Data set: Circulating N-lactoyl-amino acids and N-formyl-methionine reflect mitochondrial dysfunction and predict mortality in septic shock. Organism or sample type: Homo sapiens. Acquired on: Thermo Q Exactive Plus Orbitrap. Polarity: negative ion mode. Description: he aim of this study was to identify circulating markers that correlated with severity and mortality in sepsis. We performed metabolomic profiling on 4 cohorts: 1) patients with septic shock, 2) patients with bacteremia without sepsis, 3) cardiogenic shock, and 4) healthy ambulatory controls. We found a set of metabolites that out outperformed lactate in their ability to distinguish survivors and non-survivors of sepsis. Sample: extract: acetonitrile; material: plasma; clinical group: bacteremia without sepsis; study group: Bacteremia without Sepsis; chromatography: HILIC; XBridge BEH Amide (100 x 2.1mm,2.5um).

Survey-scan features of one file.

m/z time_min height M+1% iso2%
100.986 4.01 3.6e4 - -
316.890 4.01 3.1e4 - -
99.007 4.03 1.9e5 - -
127.001 4.03 9.9e4 - -
167.932 4.03 9.2e4 - -
76.959 4.03 5.3e4 - -
141.011 4.03 4.0e4 - -
378.241 4.03 3.4e4 - -
188.056 4.05 5.9e5 - -
111.020 4.05 5.2e5 - -
155.010 4.05 5.1e5 - -
539.250 4.05 1.6e5 - -
165.019 4.07 8.2e5 - -
216.981 4.07 3.8e5 - -
263.038 4.07 3.2e5 - -
319.000 4.07 2.8e5 - -
320.997 4.07 1.7e5 - -
137.024 4.07 1.6e5 - -
116.050 4.07 1.6e5 - -
378.956 4.07 1.1e5 - -
239.059 4.07 1.1e5 - -
283.023 4.07 1.1e5 - -
250.073 4.07 9.5e4 - -
171.027 4.09 6.3e5 - -
291.996 4.09 5.9e5 - -
147.030 4.09 5.3e5 - -
257.035 4.09 5.1e5 - -
288.986 4.09 4.9e5 - -
277.074 4.09 3.2e5 - -
273.986 4.09 3.1e5 - -
270.975 4.09 2.7e5 - -
285.086 4.09 2.5e5 - -
238.055 4.09 1.3e5 - -
235.045 4.09 1.1e5 - -
307.067 4.09 9.1e4 - -
247.063 4.09 8.6e4 - -
236.070 4.09 7.8e4 - -
264.089 4.11 7.3e5 - -
360.077 4.11 6.0e5 - -
74.024 4.11 6.0e5 - -
261.079 4.11 5.3e5 - -
71.014 4.11 5.2e5 - -
221.012 4.11 5.1e5 - -
357.067 4.11 4.8e5 - -
280.084 4.11 4.2e5 - -
253.093 4.11 4.1e5 - -
256.103 4.11 4.0e5 - -
92.518 4.11 2.2e5 - -
91.555 4.11 2.1e5 - -
89.484 4.11 1.9e5 - -
195.066 4.11 1.9e5 - -
206.067 4.11 1.9e5 - -
146.983 4.11 1.8e5 - -
263.093 4.11 1.7e5 - -
287.990 4.11 1.6e5 - -
149.993 4.11 1.5e5 - -
356.070 4.11 1.3e5 - -
88.569 4.11 1.2e5 - -
299.054 4.11 1.2e5 - -
276.077 4.11 1.2e5 - -
331.033 4.11 9.3e4 - -
106.041 4.11 8.9e4 - -
93.039 4.13 7.1e5 - -
130.051 4.13 5.7e5 - -
147.045 4.13 5.1e5 - -
118.031 4.13 4.7e5 - -
196.048 4.13 4.4e5 - -
222.030 4.13 4.3e5 19 31
115.020 4.13 4.0e5 - -
176.002 4.13 2.8e5 - -
246.075 4.13 2.6e5 - -
328.140 4.13 1.7e5 - -
272.989 4.13 1.6e5 - -
283.030 4.13 1.6e5 - -
359.080 4.13 1.5e5 - -
114.024 4.13 1.4e5 - -
334.043 4.13 1.3e5 - -
220.022 4.13 1.3e5 - -
260.082 4.13 1.3e5 - -
279.087 4.13 1.2e5 - -
291.000 4.13 1.2e5 - -
196.008 4.13 1.2e5 - -
165.069 4.13 1.1e5 - -
151.990 4.13 9.7e4 - -
191.062 4.13 9.1e4 - -
132.020 4.13 8.6e4 - -
272.098 4.13 8.1e4 - -
138.037 4.13 7.5e4 - -
157.022 4.13 7.1e4 - -
148.980 4.13 7.1e4 - -
259.013 4.13 7.0e4 - -
207.077 4.15 6.8e5 - -
117.056 4.15 5.6e5 - -
205.078 4.15 5.3e5 - -
89.016 4.15 5.2e5 - -
202.068 4.15 3.8e5 - -
279.098 4.15 2.4e5 - -
160.040 4.15 1.7e5 - -
117.034 4.15 1.2e5 - -
204.030 4.15 1.2e5 - -
115.921 4.15 1.0e5 - -
172.031 4.15 4.3e4 - -
627.375 4.17 1.6e5 - -
84.029 4.17 7.8e4 - -
205.071 4.17 7.2e4 - -
193.009 4.17 5.9e4 - -
132.027 4.19 1.7e5 - -
280.070 4.19 1.6e5 - -
152.047 4.19 1.1e5 - -
256.236 4.19 7.9e4 - -
181.000 4.19 4.0e4 - -
157.062 4.19 4.0e4 - -
115.004 4.19 3.8e4 - -
244.094 4.21 1.4e5 - -
231.068 4.21 5.6e4 - -
196.020 4.21 5.5e4 - -
214.030 4.21 5.2e4 - -
192.023 4.21 5.1e4 - -
224.934 4.21 4.7e4 - -
114.936 4.21 4.0e4 - -
215.015 4.21 2.9e4 - -
221.006 4.23 2.8e5 - -
290.068 4.23 2.8e5 - -
99.009 4.23 2.7e5 - -
174.017 4.23 1.8e5 - -
174.077 4.23 1.6e5 - -
218.049 4.23 1.1e5 - -
222.937 4.23 1.1e5 - -
173.057 4.23 6.6e4 - -
118.041 4.23 6.5e4 - -
140.913 4.23 6.1e4 - -
238.968 4.23 5.7e4 - -
278.965 4.23 5.0e4 - -
127.040 4.23 4.3e4 - -
157.050 4.23 4.1e4 - -
209.934 4.23 3.8e4 - -
134.036 4.23 3.5e4 - -
296.927 4.23 3.4e4 - -
204.068 4.25 7.2e5 - -
201.058 4.25 6.5e5 - -
212.090 4.25 4.5e5 11 -
116.072 4.25 3.4e5 - -
151.061 4.25 1.9e5 - -
200.061 4.25 1.9e5 - -
186.077 4.25 1.7e5 - -
118.969 4.25 1.7e5 - -
159.077 4.25 1.4e5 - -
99.020 4.25 1.3e5 - -
190.072 4.25 1.1e5 - -
223.098 4.25 9.8e4 - -
252.083 4.25 9.2e4 - -
145.051 4.25 4.8e4 - -
173.082 4.25 4.8e4 - -
238.911 4.25 4.6e4 - -
137.024 4.25 4.5e4 - -
187.019 4.25 4.2e4 - -
76.959 4.25 4.1e4 - -
262.929 4.25 4.0e4 - -
250.981 4.25 3.8e4 - -
249.078 4.25 3.6e4 - -
75.009 4.27 5.8e5 - -
116.972 4.27 5.0e5 - -
170.080 4.27 1.6e5 - -
228.064 4.27 7.1e4 - -
189.067 4.27 6.0e4 - -
265.075 4.27 4.0e4 - -
214.070 4.27 3.6e4 - -
267.091 4.27 3.2e4 - -
73.030 4.29 7.2e5 - -
91.051 4.29 5.4e5 - -
233.078 4.29 3.1e5 - -
172.958 4.29 2.9e5 - -
143.046 4.29 2.0e5 - -
152.033 4.29 1.4e5 - -
296.074 4.29 1.3e5 - -
541.265 4.29 1.1e5 - -
119.045 4.29 9.3e4 - -
166.984 4.29 9.0e4 - -
116.984 4.29 8.2e4 - -
99.957 4.29 6.6e4 - -
199.170 4.29 6.5e4 - -
229.048 4.29 6.4e4 - -
317.039 4.29 5.3e4 - -
154.947 4.29 4.4e4 - -
90.028 4.31 7.0e5 - -
265.044 4.31 5.9e5 9 -
103.015 4.31 3.5e5 - -
220.063 4.31 1.6e5 - -
217.052 4.31 1.4e5 - -
244.059 4.31 1.1e5 - -
119.030 4.31 5.8e4 - -
119.038 4.31 4.9e4 - -
153.031 4.33 7.0e5 7 -
301.021 4.33 4.8e5 11 40
487.132 4.33 2.7e5 - -
306.058 4.33 2.6e5 - -
509.114 4.33 2.4e5 - -
327.024 4.33 2.4e5 - -
325.065 4.33 2.3e5 - -
328.040 4.33 1.7e5 - -
